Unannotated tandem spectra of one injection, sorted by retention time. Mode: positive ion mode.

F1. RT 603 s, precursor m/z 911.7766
588.5151|4
589.5095|3
599.5046|11
621.4808|16
893.7133|4
901.7241|99
911.7723|100

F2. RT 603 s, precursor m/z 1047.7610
116.9698|3
123.1154|4
195.0362|34
263.2410|3
295.2395|8
313.2506|5
337.2744|8
557.4666|4
599.5046|100
599.5436|5
601.5256|8
625.5191|21
647.4977|6
649.5173|61
929.7684|14
1047.7751|6

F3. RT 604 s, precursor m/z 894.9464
313.2724|6
339.2898|6
547.4716|9
549.4877|29
551.5022|5
573.4883|8
575.5021|11
577.5188|100
579.5353|10
593.5142|5
597.4877|18
599.5031|14
603.5338|12
621.4883|10
621.5430|6
623.5009|10
649.5167|5
877.7274|17
879.7451|5

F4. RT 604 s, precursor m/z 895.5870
313.2668|8
314.2741|13
339.2894|9
340.2959|12
548.4712|16
549.4836|34
550.4936|53
575.5096|12
576.5063|23
577.5181|93
578.5228|100
580.5293|14
593.5093|7
597.4826|38
598.4938|37
599.5052|74
600.5039|21
601.5184|26
603.5353|18
604.5418|12
611.4788|7
613.4824|42
615.4924|18
621.4893|8
621.5585|9
622.4882|37
622.5546|14
623.4996|12
624.5010|16
626.5529|13
860.7773|7
877.7149|17
878.7314|39
878.8159|7
879.7404|52
892.9227|7

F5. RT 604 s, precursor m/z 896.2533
263.2383|4
337.2750|5
339.2876|3
547.4705|6
550.4929|3
575.5003|4
577.5170|7
578.5201|12
597.4867|25
599.5029|100
601.5182|30
625.5234|4
651.5361|4
861.7329|6
879.7415|61
893.9302|3

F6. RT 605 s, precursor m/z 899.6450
263.2359|3
549.4767|3
576.5032|3
577.5086|3
598.4893|9
599.4962|34
600.5045|68
601.5098|100
602.5136|92
603.5228|23
604.5299|15
864.7481|6
881.7482|13
882.7532|80

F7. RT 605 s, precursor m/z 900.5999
163.1483|3
261.2163|3
264.2451|4
265.2468|3
339.2871|3
575.4893|3
576.5207|4
577.5035|4
599.4959|19
600.5057|58
601.5114|100
602.5148|98
603.5178|66
604.5336|25
605.5394|7
615.4988|6
617.5038|3
618.5067|4
620.5307|4
628.5294|5
865.7620|6
882.7528|29
882.8192|7
883.7497|62
897.9222|5
900.6113|3

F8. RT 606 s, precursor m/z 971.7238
116.9693|6
195.0363|75
204.1963|5
270.2297|8
287.2386|7
293.2321|7
313.2717|12
314.2765|5
339.2923|13
340.2925|8
578.5297|10
602.5236|8
603.5342|12
604.5351|10
606.5512|6
622.5141|5
623.4990|52
623.5438|6
624.5063|100
625.5201|34
626.5205|86
649.5174|14
650.5192|25
650.5676|5
671.5007|12
672.5010|18
674.5244|5
674.5637|12
697.5286|8
698.5253|14
797.5173|6
936.7501|6
954.7524|14
954.7781|18
968.7077|11
971.7166|64

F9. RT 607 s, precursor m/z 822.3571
263.2372|5
519.4415|6
520.4409|9
521.4542|11
522.4598|15
523.4708|51
524.4758|77
525.4815|8
547.4725|47
548.4753|96
549.4798|13
550.4918|7
575.5024|41
576.5067|100
577.5092|11
578.5212|4
603.5331|6
604.5387|15

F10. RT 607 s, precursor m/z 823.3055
263.2361|4
264.2405|5
520.4485|6
521.4493|12
522.4588|13
523.4688|36
524.4742|68
525.4788|65
547.4769|24
548.4742|87
549.4779|96
550.4852|9
551.4904|6
575.5054|16
576.5072|67
577.5081|100
578.5145|7
604.5410|9
605.5438|14
805.7286|4
821.7444|9

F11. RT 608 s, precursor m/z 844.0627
184.0750|16
244.2117|11
262.2530|54
262.2750|11
263.2566|67
264.2594|55
265.2733|30
266.2697|21
340.2927|6
495.4362|23
522.4738|6
545.4286|28
545.4575|32
546.4607|100
547.4749|34
548.4864|60
549.4878|20
561.4542|20
572.4768|16
575.4962|25
585.5754|8
585.5906|31
586.5847|59
587.5296|17
587.5892|40
598.4978|8
599.4904|13
599.5119|8
600.5072|75
601.5258|40
613.6176|32
614.6208|9
615.5022|34
615.6161|4
825.7059|5
826.7058|57

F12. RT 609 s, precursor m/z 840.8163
262.2526|21
264.2705|2
364.3573|1
519.4394|2
543.4413|1
558.5607|2
573.4832|1
584.5757|13
586.5876|1
601.5318|1
612.6095|6
655.5578|2
840.8154|100

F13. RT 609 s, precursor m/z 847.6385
263.2375|5
547.4716|41
548.4754|70
549.4870|61
550.4908|100
573.4877|35
574.4910|66
575.5026|33
576.5060|63
578.5201|5
601.5187|37
602.5223|81
604.5365|3
812.7179|4
830.7307|22
845.0665|4

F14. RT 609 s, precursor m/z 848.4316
263.2380|5
547.4694|33
548.4755|75
549.4860|64
550.4909|100
551.4960|17
552.5046|3
573.4858|30
574.4901|63
575.4978|35
576.5059|73
577.5130|12
578.5236|4
601.5175|27
602.5208|77
603.5242|18
604.5381|4
830.7336|16
831.7368|8

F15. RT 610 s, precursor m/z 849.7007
263.2378|4
264.2434|5
547.4709|11
548.4744|34
549.4786|79
550.4865|92
551.4938|100
552.4966|66
553.5117|6
554.5152|3
573.4911|6
574.4924|27
575.4933|69
576.5014|72
577.5095|56
578.5143|42
579.5261|4
601.5200|6
602.5252|28
603.5253|59
604.5293|55
606.5408|3
814.7288|4
832.7348|29
847.0593|4

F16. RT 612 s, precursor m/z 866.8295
262.2545|12
264.2689|6
313.2632|1
340.3597|1
364.3658|1
392.3896|1
519.4437|1
525.4736|2
543.4697|1
577.5376|1
584.5777|4
586.5955|5
593.5039|1
599.5022|5
610.5904|2
610.6235|1
612.6050|8
612.6539|1
617.5253|1
855.6956|1
855.7290|2
855.7467|3
855.7766|1
864.0956|1
866.8306|100

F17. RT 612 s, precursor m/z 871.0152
263.2375|6
313.2557|6
313.2716|5
337.2726|6
523.4737|62
549.4758|3
549.5076|7
551.4967|11
571.4785|17
573.4874|100
575.5022|32
597.4879|37
599.5024|60
601.5194|7
625.5143|14
853.7271|33
855.7369|5

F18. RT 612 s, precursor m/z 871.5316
337.2803|8
523.4692|9
524.4776|23
549.4821|5
573.4826|18
574.4845|9
574.5070|5
575.5050|100
576.4930|5
577.5055|4
599.5041|79
600.4995|8
601.5164|13
603.5593|4
615.5046|4
853.7733|3
854.7328|19
855.7405|28
855.7748|16
855.8065|3

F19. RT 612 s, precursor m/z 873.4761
263.2370|5
573.4857|11
574.4904|8
575.5021|100
576.5063|78
577.5156|7
578.5207|4
599.5027|58
600.5061|52
601.5175|7
602.5204|5
855.7412|16
856.7461|30

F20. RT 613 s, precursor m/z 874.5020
263.2387|4
573.4884|4
574.4901|10
575.5024|50
576.5068|100
577.5108|56
578.5226|6
599.5029|26
600.5062|69
601.5094|43
602.5226|8
603.5220|4
856.7458|23
857.7484|28

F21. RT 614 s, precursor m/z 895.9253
261.2166|5
262.2289|4
262.2529|32
263.2555|46
264.2601|21
277.2167|10
337.2754|6
463.3657|4
542.4573|7
548.4701|5
549.4908|11
573.4838|8
574.4884|11
578.5165|5
580.5413|7
595.4769|4
597.4855|65
598.4910|100
599.5004|36
600.5023|75
601.5142|39
602.5312|7
613.4789|30
613.6070|24
614.6122|50
615.4978|30
615.6194|33
617.5262|4
622.5457|7
623.5085|5
624.5069|7
796.6527|4
860.7269|10
877.7175|13
877.7587|9
878.7297|77

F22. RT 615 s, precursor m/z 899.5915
263.2373|5
599.5017|71
600.5059|46
601.5167|100
602.5204|60
603.5331|5
604.5355|4
864.7487|4
881.7566|18
882.7595|35

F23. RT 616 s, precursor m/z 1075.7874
116.9688|6
195.0363|100
1075.7854|61

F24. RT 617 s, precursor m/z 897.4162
337.2743|5
551.5023|9
552.5135|3
575.4958|10
576.4996|4
577.5229|4
598.4927|5
599.5044|100
600.5060|23
601.5099|18
623.4950|5
623.5272|3
861.7174|5
879.7456|28
880.7354|8
880.7649|7
881.7487|6
881.7811|3
882.7650|9

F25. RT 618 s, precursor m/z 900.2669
263.2372|3
339.2898|4
550.4930|3
575.5034|6
576.5070|13
577.5181|16
578.5221|28
598.4909|5
599.5040|32
600.5071|66
601.5186|48
602.5220|100
603.5320|9
604.5378|15
625.5176|8
626.5223|20
864.7500|6
882.7614|56

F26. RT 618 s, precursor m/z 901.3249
203.1795|3
263.2391|4
289.2530|3
313.2810|5
339.2919|4
340.2943|5
550.4921|3
551.4941|6
553.5064|3
576.5057|13
577.5140|24
578.5222|37
579.5255|39
597.4916|4
598.4915|4
599.5033|25
600.5051|63
600.6192|3
601.5109|100
602.5219|96
603.5260|96
604.5324|13
605.5382|13
625.5106|3
626.5216|20
627.5256|24
628.5372|4
629.5453|5
865.7553|8
882.8553|4
883.7626|77

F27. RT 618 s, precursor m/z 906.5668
102.0978|35
262.2538|81
264.2723|28
577.4999|28
577.5247|96
615.4937|14
622.4865|100
626.6074|29
626.6357|57
649.5107|29
871.7362|51

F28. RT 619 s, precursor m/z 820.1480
519.4386|35
520.4460|55
521.4553|72
522.4573|96
523.4716|5
524.4642|16
545.4595|7
546.4569|20
547.4662|6
547.4908|14
548.4803|29
549.4882|7
550.4807|8
573.4789|5
573.5015|4
574.4904|50
575.4980|7
576.4940|12
576.5142|15
601.5246|29
602.5188|100
802.6960|14
802.7275|5

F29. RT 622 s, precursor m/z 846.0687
261.2201|4
263.2372|4
545.4543|9
546.4595|9
547.4725|48
548.4764|100
549.4827|6
550.4853|5
572.4835|8
574.4912|6
575.4943|6
576.5043|8
599.5047|21
600.5073|67
602.5178|5
810.7086|6
828.7191|40

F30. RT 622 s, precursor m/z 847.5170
81.0709|5
264.2428|9
547.4766|50
548.4703|20
549.4799|48
549.5189|17
550.5044|8
551.5065|100
573.4785|4
574.4839|17
575.5049|92
575.5223|35
576.5161|4
577.5292|13
600.4946|33
602.5121|35
603.5352|13

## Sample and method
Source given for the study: Homo sapiens/Rattus norvegicus
Sample: method: QTOF positive mode
Title: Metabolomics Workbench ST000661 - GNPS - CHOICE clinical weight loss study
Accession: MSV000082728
